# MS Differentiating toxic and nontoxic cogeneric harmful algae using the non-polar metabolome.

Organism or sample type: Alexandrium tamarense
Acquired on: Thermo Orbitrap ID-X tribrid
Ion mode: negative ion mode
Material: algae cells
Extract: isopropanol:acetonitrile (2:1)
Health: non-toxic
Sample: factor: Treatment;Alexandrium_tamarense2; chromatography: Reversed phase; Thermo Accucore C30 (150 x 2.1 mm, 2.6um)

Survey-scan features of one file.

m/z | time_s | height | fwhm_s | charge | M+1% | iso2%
684.524 | 288 | 3.1e5 | 10 | 1 | 49 | -
963.626 | 288 | 2.8e5 | 5 | 1 | 55 | -
627.464 | 288 | 2.7e5 | 5 | 1 | 30 | -
563.504 | 288 | 2.6e5 | 15 | - | - | -
754.464 | 288 | 1.5e5 | 5 | - | - | -
923.525 | 288 | 1.4e5 | 6 | - | - | -
1124.660 | 289 | 4.4e5 | 4 | 1 | 63 | 31
567.510 | 289 | 2.9e5 | 4 | 1 | 37 | -
693.640 | 289 | 2.8e5 | 7 | - | - | -
830.592 | 289 | 2.2e5 | 6 | 1 | 42 | -
589.556 | 289 | 1.6e5 | 6 | - | - | -
821.500 | 289 | 1.5e5 | 6 | 1 | 47 | -
975.955 | 289 | 4.8e5 | 3 | 1 | 57 | 25
820.317 | 289 | 1.8e5 | 4 | - | - | -
1111.960 | 289 | 1.6e5 | 4 | 1 | 71 | -
636.521 | 290 | 7.5e5 | 6 | 1 | 56 | 11
663.629 | 290 | 5.0e5 | 6 | 1 | 49 | -
679.624 | 290 | 3.8e5 | 12 | - | - | -
493.464 | 290 | 3.4e5 | 8 | 1 | 51 | -
650.617 | 290 | 2.7e5 | 10 | - | - | -
779.547 | 290 | 2.4e5 | 5 | 1 | 51 | 25
769.547 | 290 | 2.3e5 | 8 | 1 | 41 | -
593.587 | 290 | 2.2e5 | 7 | 1 | 44 | -
1275.957 | 290 | 2.1e5 | 4 | 1 | 79 | -
979.667 | 290 | 1.9e5 | 4 | 1 | 57 | -
706.643 | 290 | 1.5e5 | 15 | - | - | -
797.521 | 290 | 1.5e5 | 5 | - | - | -
661.614 | 290 | 7.2e5 | 6 | - | - | -
581.457 | 290 | 6.0e5 | 6 | 1 | 39 | -
842.555 | 290 | 5.7e5 | 5 | 1 | 55 | 28
791.652 | 290 | 4.1e5 | 5 | 1 | 54 | 24
998.514 | 290 | 2.9e5 | 5 | 1 | 74 | -
649.460 | 290 | 2.5e5 | 4 | 1 | 42 | 34
513.457 | 290 | 1.8e5 | 4 | - | - | -
694.644 | 290 | 1.6e5 | 6 | - | - | -
773.466 | 290 | 1.6e5 | 5 | 1 | 51 | -
1327.975 | 290 | 1.3e5 | 4 | 1 | 53 | -
549.490 | 291 | 3.6e5 | 5 | - | - | -
637.461 | 291 | 2.6e5 | 4 | - | - | -
655.515 | 291 | 2.0e5 | 4 | - | - | -
889.533 | 291 | 1.5e5 | 5 | - | - | -
729.531 | 292 | 8.7e5 | 4 | 1 | 51 | 13
771.484 | 292 | 4.1e5 | 4 | 1 | 45 | -
677.515 | 292 | 3.8e5 | 3 | 1 | 41 | -
1301.974 | 292 | 3.0e5 | 3 | 1 | 81 | -
662.617 | 292 | 2.8e5 | 7 | 1 | 31 | -
373.010 | 292 | 1.5e5 | 43 | - | - | -
825.566 | 293 | 4.4e5 | 4 | 1 | 61 | 33
785.536 | 293 | 3.8e5 | 5 | - | - | -
786.540 | 293 | 3.1e5 | 3 | - | - | -
845.688 | 293 | 2.7e5 | 4 | 1 | 62 | -
345.104 | 293 | 2.4e5 | 27 | - | - | -
971.569 | 293 | 1.8e5 | 4 | 1 | 46 | -
829.543 | 294 | 3.6e5 | 4 | 1 | 51 | 13
776.511 | 294 | 1.5e5 | 6 | - | - | -
750.529 | 295 | 3.9e5 | 5 | 1 | 46 | -
775.508 | 295 | 2.4e5 | 6 | - | - | -
606.510 | 295 | 2.1e5 | 6 | 1 | 43 | -
212.911 | 295 | 1.4e5 | 11 | - | - | -
844.595 | 296 | 1.8e5 | 3 | - | - | -
810.276 | 296 | 5.3e5 | 4 | 1 | 34 | -
624.521 | 296 | 4.0e5 | 4 | 1 | 46 | -
159.975 | 297 | 4.1e5 | 6 | - | - | -
156.981 | 297 | 1.7e5 | 6 | - | - | -
614.492 | 297 | 1.6e5 | 4 | 1 | 41 | -
609.473 | 297 | 1.5e5 | 4 | 1 | 55 | -
960.679 | 298 | 2.0e5 | 4 | 1 | 59 | -
721.468 | 298 | 1.9e5 | 4 | 1 | 35 | -
1201.943 | 298 | 1.8e5 | 3 | 1 | 67 | -
652.484 | 298 | 6.4e5 | 5 | 1 | 25 | -
627.465 | 298 | 2.4e5 | 6 | 1 | 37 | -
1033.555 | 298 | 2.1e5 | 4 | - | - | -
829.522 | 298 | 1.9e5 | 4 | 1 | 40 | -
1285.763 | 299 | 1.8e5 | 4 | 1 | 60 | 29
666.531 | 299 | 1.5e5 | 5 | 1 | 62 | -
870.548 | 299 | 1.3e5 | 5 | - | - | -
699.476 | 299 | 5.0e5 | 5 | 1 | 58 | 34
692.547 | 299 | 1.9e5 | 5 | 1 | 60 | -
170.833 | 299 | 1.8e5 | 7 | - | - | -
791.652 | 299 | 1.7e5 | 6 | 1 | 65 | 28
855.537 | 300 | 7.9e5 | 6 | 1 | 56 | -
654.531 | 300 | 1.4e5 | 5 | 1 | 43 | -
830.636 | 300 | 1.4e5 | 5 | - | - | -
1034.558 | 300 | 1.4e5 | 5 | - | - | -
580.494 | 300 | 9.1e5 | 5 | 1 | 41 | -
709.505 | 300 | 4.7e5 | 6 | 1 | 53 | 16
683.489 | 300 | 3.2e5 | 7 | 1 | 53 | -
673.460 | 300 | 2.6e5 | 6 | 1 | 45 | 31
923.525 | 300 | 2.5e5 | 6 | 1 | 70 | -
703.563 | 300 | 1.6e5 | 5 | 1 | 51 | -
752.516 | 301 | 3.5e5 | 5 | - | - | -
823.482 | 301 | 1.9e5 | 5 | 1 | 47 | -
843.672 | 301 | 1.5e5 | 7 | - | - | -
664.633 | 301 | 1.4e5 | 10 | - | - | -
726.500 | 302 | 2.9e5 | 6 | - | - | -
629.500 | 302 | 1.5e5 | 6 | 1 | 37 | -
663.630 | 302 | 3.1e5 | 9 | - | - | -
955.667 | 302 | 2.4e5 | 5 | 1 | 62 | -
693.640 | 302 | 2.3e5 | 7 | - | - | -
308.998 | 302 | 1.5e5 | 3 | - | - | -
622.586 | 303 | 4.5e5 | 12 | - | - | -
563.504 | 303 | 3.8e5 | 8 | 1 | 47 | -
999.535 | 303 | 3.3e5 | 6 | - | - | -
592.575 | 304 | 7.5e5 | 10 | - | - | -
814.561 | 304 | 2.0e5 | 5 | 1 | 49 | -
674.536 | 304 | 1.4e5 | 7 | - | - | -
706.563 | 304 | 3.2e5 | 5 | 1 | 44 | -
716.524 | 304 | 2.5e5 | 7 | 1 | 53 | -
685.469 | 304 | 1.4e5 | 4 | 1 | 35 | -
649.461 | 305 | 3.1e5 | 2 | - | - | -
1069.663 | 305 | 2.4e5 | 4 | 1 | 68 | -
1039.566 | 305 | 2.1e5 | 4 | 1 | 56 | -
675.630 | 305 | 2.0e5 | 7 | - | - | -
655.515 | 305 | 7.5e5 | 4 | 1 | 48 | 10
635.598 | 305 | 7.2e5 | 6 | 1 | 50 | 8
1301.974 | 305 | 4.9e5 | 4 | 1 | 80 | 34
1273.982 | 305 | 2.5e5 | 3 | 1 | 95 | 43
507.479 | 305 | 2.4e5 | 12 | - | - | -
1000.537 | 305 | 2.2e5 | 6 | 1 | 43 | -
818.592 | 305 | 1.9e5 | 5 | 1 | 47 | -
996.535 | 305 | 1.8e5 | 4 | 1 | 65 | -
770.488 | 305 | 1.7e5 | 6 | - | - | -
405.017 | 305 | 1.7e5 | 31 | - | - | -
771.589 | 305 | 1.5e5 | 6 | 1 | 52 | -
681.531 | 305 | 1.4e5 | 5 | 1 | 42 | -
605.588 | 306 | 6.7e5 | 5 | 1 | 40 | 13
771.484 | 306 | 6.6e5 | 6 | 1 | 44 | 13
248.961 | 306 | 4.3e5 | 9 | - | - | -
1005.683 | 306 | 3.7e5 | 4 | 1 | 76 | 28
773.467 | 306 | 2.4e5 | 5 | - | - | -
677.584 | 306 | 1.9e5 | 5 | 1 | 38 | 29
593.578 | 306 | 1.7e5 | 9 | - | - | -
801.565 | 306 | 4.0e5 | 6 | 1 | 55 | -
981.524 | 307 | 6.9e5 | 4 | 1 | 77 | 18
685.505 | 307 | 4.7e5 | 4 | 1 | 32 | -
1173.292 | 307 | 2.9e5 | 4 | 1 | 113 | -
607.603 | 307 | 2.2e5 | 6 | - | - | -
639.484 | 307 | 2.1e5 | 4 | 1 | 54 | -
703.599 | 307 | 1.3e5 | 4 | - | - | -
719.656 | 308 | 3.9e5 | 19 | 1 | 57 | -
728.516 | 309 | 4.4e5 | 4 | - | - | -
789.625 | 309 | 3.2e5 | 6 | 1 | 54 | -
844.607 | 309 | 2.5e5 | 4 | 1 | 38 | -
799.482 | 309 | 1.5e5 | 4 | 1 | 40 | -
1327.990 | 309 | 1.3e5 | 3 | 1 | 110 | 55
779.652 | 309 | 4.1e5 | 5 | 1 | 56 | 13
797.499 | 309 | 2.1e5 | 4 | 1 | 51 | -
355.019 | 309 | 1.8e5 | 18 | - | - | -
660.488 | 310 | 4.4e5 | 5 | 1 | 42 | -
811.552 | 310 | 3.6e5 | 6 | 1 | 56 | -
805.668 | 310 | 3.5e5 | 5 | 1 | 43 | -
801.523 | 310 | 1.7e5 | 6 | 1 | 39 | -
998.514 | 310 | 1.5e5 | 10 | - | - | -
259.002 | 310 | 1.5e5 | 29 | - | - | -
299.099 | 311 | 4.2e5 | 27 | - | - | -
1080.698 | 311 | 2.7e5 | 4 | 1 | 64 | -
291.008 | 311 | 1.6e5 | 36 | - | - | -
855.559 | 311 | 2.6e5 | 6 | 1 | 58 | -
652.484 | 311 | 1.4e5 | 5 | - | - | -
1227.670 | 312 | 6.3e5 | 5 | 1 | 67 | 26
653.480 | 312 | 5.9e5 | 4 | 1 | 41 | -
627.464 | 312 | 5.3e5 | 4 | 1 | 39 | -
613.331 | 312 | 1.7e5 | 6 | 2 | 82 | -
785.566 | 313 | 6.0e5 | 5 | 1 | 55 | 18
853.554 | 313 | 1.9e5 | 6 | 1 | 55 | -
584.525 | 314 | 4.7e5 | 4 | 1 | 27 | -
695.503 | 314 | 4.1e5 | 4 | 1 | 42 | -
649.514 | 314 | 4.1e5 | 4 | 1 | 37 | -
749.534 | 314 | 3.1e5 | 4 | 1 | 48 | -
509.495 | 314 | 2.0e5 | 9 | 1 | 44 | 77
800.553 | 314 | 1.8e5 | 5 | - | - | -
699.568 | 314 | 1.4e5 | 4 | 1 | 54 | -
571.497 | 314 | 4.3e5 | 3 | 1 | 24 | 25
781.563 | 314 | 2.4e5 | 9 | - | - | -
845.630 | 314 | 1.7e5 | 6 | 1 | 77 | -
777.698 | 314 | 1.6e5 | 19 | - | - | -
741.579 | 314 | 1.5e5 | 5 | 1 | 47 | -
665.500 | 315 | 3.4e5 | 4 | 1 | 41 | -
523.511 | 315 | 1.9e5 | 5 | 1 | 43 | -
537.490 | 315 | 1.6e5 | 15 | 1 | 41 | -
1252.977 | 315 | 1.4e5 | 4 | - | - | -
1253.974 | 315 | 7.6e5 | 5 | 1 | 92 | 33
625.460 | 315 | 3.3e5 | 4 | 1 | 37 | 89
1225.981 | 315 | 3.1e5 | 4 | 1 | 78 | 36
507.479 | 315 | 2.8e5 | 6 | 1 | 35 | -
577.520 | 315 | 2.2e5 | 14 | - | - | -
622.540 | 315 | 1.8e5 | 4 | - | - | -
1116.612 | 315 | 1.6e5 | 5 | - | - | -
1022.587 | 315 | 1.4e5 | 5 | - | - | -
1279.973 | 316 | 4.1e5 | 4 | 1 | 71 | 42
705.640 | 316 | 2.8e5 | 18 | - | - | -
855.636 | 316 | 2.6e5 | 4 | 1 | 64 | -
746.487 | 316 | 2.2e5 | 6 | - | - | -
563.504 | 316 | 2.0e5 | 5 | 1 | 39 | -
1039.566 | 316 | 1.9e5 | 3 | 1 | 92 | -
667.515 | 316 | 1.5e5 | 4 | - | - | -
565.520 | 316 | 1.4e5 | 5 | - | - | -
1115.608 | 316 | 1.4e5 | 5 | - | - | -
736.534 | 316 | 7.3e5 | 4 | 1 | 45 | -
984.542 | 316 | 3.5e5 | 3 | - | - | -
